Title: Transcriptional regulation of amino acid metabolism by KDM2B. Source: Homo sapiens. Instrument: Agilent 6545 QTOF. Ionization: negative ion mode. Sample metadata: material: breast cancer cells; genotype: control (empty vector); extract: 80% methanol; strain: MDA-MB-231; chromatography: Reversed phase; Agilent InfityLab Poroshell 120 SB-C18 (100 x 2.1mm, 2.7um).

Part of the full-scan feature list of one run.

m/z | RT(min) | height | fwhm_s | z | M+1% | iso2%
424.1358 | 2.11 | 3.1e5 | 4 | 1 | 23 | -
262.0571 | 2.11 | 2.0e5 | 4 | - | - | -
150.0549 | 2.11 | 1.2e5 | 4 | - | - | -
296.0775 | 2.11 | 1.0e5 | 4 | 1 | 17 | -
357.0550 | 2.11 | 9.8e4 | 4 | - | - | -
228.0874 | 2.11 | 8.6e4 | 4 | - | - | -
230.0664 | 2.11 | 8.2e4 | 4 | - | - | -
531.1088 | 2.11 | 6.3e4 | 4 | - | - | -
264.0278 | 2.11 | 6.2e4 | 5 | - | - | -
253.9990 | 2.11 | 5.9e4 | 4 | - | - | -
333.0935 | 2.11 | 4.7e4 | 4 | - | - | -
586.1785 | 2.11 | 4.6e4 | 3 | - | - | -
372.1053 | 2.11 | 4.1e4 | 4 | - | - | -
739.9759 | 2.11 | 3.9e4 | 5 | - | - | -
226.0718 | 2.12 | 3.5e5 | 4 | - | - | -
212.0558 | 2.12 | 1.6e5 | 5 | - | - | -
111.0186 | 2.12 | 1.6e5 | 8 | - | - | -
307.0606 | 2.12 | 1.4e5 | 4 | - | - | -
218.0397 | 2.12 | 1.3e5 | 3 | - | - | -
572.1181 | 2.12 | 1.1e5 | 4 | 1 | 26 | -
94.9935 | 2.12 | 1.0e5 | 7 | - | - | -
542.2137 | 2.12 | 9.7e4 | 3 | - | - | -
278.0434 | 2.12 | 9.6e4 | 4 | - | - | -
341.0387 | 2.12 | 8.8e4 | 4 | - | - | -
265.0499 | 2.12 | 5.1e4 | 3 | - | - | -
168.0654 | 2.12 | 4.9e4 | 6 | - | - | -
345.0632 | 2.12 | 4.3e4 | 5 | - | - | -
269.0590 | 2.12 | 4.0e4 | 4 | - | - | -
441.0810 | 2.12 | 3.7e4 | 4 | - | - | -
571.1222 | 2.12 | 3.6e4 | 3 | - | - | -
110.0234 | 2.13 | 2.4e5 | 5 | - | - | -
435.1188 | 2.13 | 2.3e5 | 5 | 1 | 20 | -
346.0583 | 2.13 | 1.8e5 | 5 | 1 | 10 | -
205.0349 | 2.13 | 1.3e5 | 5 | - | - | -
523.1177 | 2.13 | 9.9e4 | 4 | 1 | 29 | -
410.0318 | 2.13 | 9.3e4 | 4 | 1 | 15 | -
545.0992 | 2.13 | 8.8e4 | 3 | - | - | -
300.0258 | 2.13 | 8.7e4 | 5 | - | - | -
284.0414 | 2.13 | 7.5e4 | 5 | - | - | -
325.9972 | 2.13 | 6.4e4 | 3 | - | - | -
